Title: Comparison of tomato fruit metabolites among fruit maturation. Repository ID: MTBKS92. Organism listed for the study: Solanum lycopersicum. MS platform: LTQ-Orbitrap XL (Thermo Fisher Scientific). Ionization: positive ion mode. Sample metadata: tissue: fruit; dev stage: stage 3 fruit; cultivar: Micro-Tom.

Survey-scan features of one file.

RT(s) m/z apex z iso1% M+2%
1010 348.186 3.2e5 2 37 -
1011 302.232 9.1e4 1 20 -
1011 378.185 4.2e4 - - -
1013 348.274 9.1e4 1 23 -
1015 610.395 2.1e5 1 34 -
1015 325.113 1.1e5 - - -
1016 295.102 2.2e5 1 12 -
1016 1228.596 1.9e5 1 56 23
1016 457.155 1.8e5 1 18 -
1016 503.191 1.6e5 1 27 -
1016 641.760 7.4e4 - - -
1016 533.775 6.2e4 2 60 -
1016 641.258 5.1e4 1 42 -
1016 602.244 5.0e4 - - -
1018 304.248 3.2e5 1 17 -
1018 679.187 7.8e4 1 33 -
1018 615.317 6.7e4 2 44 -
1018 149.646 4.9e4 - - -
1018 786.282 4.5e4 - - -
1020 287.055 3.8e5 1 20 -
1020 449.108 1.2e5 1 20 -
1020 198.808 4.2e4 - - -
1022 552.301 4.2e4 - - -
1023 434.238 1.2e5 - - -
1023 1160.403 1.1e5 1 56 18
1023 272.186 8.0e4 1 16 -
1025 542.288 1.0e5 2 42 -
1025 592.384 6.3e4 1 37 -
1025 1066.543 5.4e4 1 47 -
1025 470.221 4.7e4 - - -
1025 533.283 4.2e4 2 58 -
1027 470.260 4.2e4 - - -
1029 275.187 5.0e4 - - -
1031 316.118 2.0e5 1 17 -
1032 641.171 2.1e5 1 32 -
1032 597.181 2.0e5 1 24 -
1032 435.128 1.4e5 1 25 -
1032 317.065 8.8e4 - - -
1034 503.249 8.4e4 1 27 -
1036 443.218 5.4e4 - - -
1037 462.176 1.6e5 1 27 -
1037 315.134 5.8e4 - - -
1037 858.266 4.6e4 - - -
1039 600.265 1.2e5 1 28 -
1039 413.217 6.7e4 - - -
1039 249.112 4.3e4 - - -
1042 401.180 2.7e5 1 17 -
1042 249.060 1.4e5 - - -
1042 383.170 1.3e5 1 20 -
1042 419.191 8.6e4 - - -
1042 231.050 4.6e4 - - -
1042 153.127 4.6e4 - - -
1042 365.160 4.2e4 - - -
1044 135.117 1.2e5 - - -
1044 700.208 1.0e5 1 40 -
1044 628.298 6.5e4 - - -
1044 521.129 6.5e4 - - -
1044 286.285 5.1e4 - - -
1044 473.110 4.6e4 - - -
1047 570.254 4.9e4 - - -
1049 568.239 1.5e5 1 30 -
1051 752.422 4.3e4 - - -
1052 730.219 5.2e4 - - -
1052 608.385 4.2e4 - - -
1054 611.144 1.1e5 1 40 -
1055 1086.345 5.0e4 1 56 -
1055 129.055 4.7e4 - - -
1055 611.092 4.3e4 - - -
1055 611.231 4.3e4 - - -
1057 325.057 1.3e5 - - -
1057 630.134 1.3e5 2 76 -
1057 633.142 9.5e4 1 35 -
1057 638.120 7.9e4 2 69 -
1057 1219.434 4.6e4 1 63 -
1058 581.187 1.9e5 1 33 -
1058 449.108 1.8e5 1 25 -
1058 1209.351 1.0e5 1 58 28
1058 152.790 8.7e4 - - -
1058 563.176 8.1e4 1 32 -
1058 935.211 4.7e4 2 101 -
1058 198.814 4.3e4 - - -
1059 333.044 1.5e5 2 33 -
1059 523.138 1.1e5 1 25 -
1059 644.320 8.0e4 2 69 -
1059 814.458 6.2e4 1 53 -
1059 317.069 6.2e4 2 25 -
1059 466.192 5.9e4 - - -
1059 664.072 5.6e4 - - -
1059 327.378 4.1e4 - - -
1061 611.175 2.1e5 - - -
1061 611.136 1.9e5 1 28 -
1061 611.186 1.4e5 1 26 -
1061 655.125 1.0e5 1 29 -
1061 665.080 8.6e4 1 23 -
1061 626.171 7.2e4 - - -
1061 611.118 5.2e4 - - -
1061 635.119 4.7e4 1 31 -
1062 381.035 1.1e5 - - -
1062 611.101 6.3e4 - - -
1062 325.559 4.3e4 - - -
1065 679.187 2.1e5 1 34 -
1065 209.154 5.9e4 - - -
1067 388.160 2.1e5 1 16 -
1067 272.186 1.8e5 1 13 -
1069 434.238 3.4e5 1 21 -
1069 785.535 1.1e5 1 25 -
1069 371.206 6.8e4 - - -
1070 785.936 9.8e4 - - -
1070 786.136 8.3e4 - - -
1070 786.336 6.2e4 - - -
1070 641.171 5.9e4 - - -
1070 981.667 5.6e4 2 88 -
1070 654.780 4.2e4 2 61 -
1072 785.736 1.1e5 - - -
1072 785.335 7.2e4 - - -
1074 433.113 1.1e5 1 19 -
1078 436.218 3.6e5 1 21 -
1078 608.234 1.3e5 1 25 -
1078 535.202 6.2e4 - - -
1079 595.166 2.2e5 1 33 -
1079 287.055 7.6e4 - - -
1083 659.325 2.9e5 2 67 -
1083 183.102 9.8e4 - - -
1083 600.265 5.7e4 - - -
1085 312.123 1.4e5 1 20 -
1085 506.223 9.0e4 1 25 -
1085 151.096 5.1e4 - - -
1085 629.208 4.9e4 - - -
1085 330.134 4.5e4 - - -
1087 207.159 1.3e5 1 14 -
1087 224.186 4.5e4 - - -
1088 404.191 6.3e4 - - -
1088 476.212 5.4e4 - - -
1090 626.244 7.5e4 1 30 -
1090 609.218 6.1e4 1 28 -
1092 976.511 3.8e5 1 50 13
1092 295.102 2.7e5 1 12 -
1092 457.155 2.3e5 1 23 -
1092 249.060 7.1e4 - - -
1092 419.191 5.6e4 - - -
1092 303.050 5.5e4 - - -
1094 237.112 1.8e5 1 15 -
1094 465.103 1.5e5 1 24 -
1094 650.390 1.4e5 1 38 -
1094 652.317 1.3e5 2 61 -
1094 1268.591 1.3e5 1 53 -
1094 830.453 8.2e4 1 55 -
1094 644.816 6.2e4 - - -
1094 304.248 5.6e4 - - -
1094 178.086 4.2e4 - - -
1097 219.102 2.6e5 1 15 -
1097 523.217 8.0e4 1 32 -
1097 540.244 7.9e4 1 32 -
1097 608.268 6.6e4 - - -
1097 570.255 6.2e4 - - -
1098 125.986 4.8e4 - - -
1100 506.202 1.7e5 1 35 -
1100 444.270 5.3e4 - - -
1102 238.071 1.5e5 - - -
1104 320.186 6.5e4 - - -
1104 517.275 6.0e4 - - -
1106 623.315 3.0e5 2 54 -
1106 772.448 1.8e5 1 43 -
1108 358.205 5.7e4 1 24 -
1111 934.501 8.6e4 1 47 -
1111 644.853 4.9e4 - - -
1111 198.814 4.8e4 - - -
1112 163.060 3.4e5 - - -
1112 657.789 3.1e5 1 36 -
1112 436.856 2.4e5 3 50 -
1112 619.208 2.3e5 1 20 -
1112 442.180 2.1e5 3 105 -
1112 646.798 1.9e5 1 30 12
1112 488.759 1.4e5 2 62 -
1112 259.081 1.2e5 - - -
1112 554.288 1.1e5 - - -
1112 647.786 9.5e4 2 67 -
1112 865.044 8.9e4 3 162 -
1112 407.733 7.9e4 2 47 -
1112 241.071 7.8e4 - - -
1112 645.544 7.2e4 - - -
1112 1138.564 4.5e4 - - -
1113 847.407 2.4e5 3 105 -
1113 634.395 2.1e5 1 29 -
1113 487.166 2.1e5 1 22 -
1113 1273.616 2.0e5 1 20 -
1113 141.179 1.9e5 - - -
1113 677.783 1.9e5 2 50 -
1113 853.082 1.8e5 3 115 -
1113 670.788 1.7e5 2 56 -
1113 569.786 1.6e5 2 59 -
1113 1108.554 1.5e5 1 57 24
1113 473.754 1.2e5 2 61 -
1113 141.291 1.1e5 - - -
1113 431.530 1.1e5 3 59 -
1113 685.769 1.0e5 2 59 -
1113 669.794 8.3e4 2 49 -
1113 472.342 8.2e4 1 30 -
1113 654.785 7.8e4 2 63 -
1113 1042.533 7.7e4 2 100 -
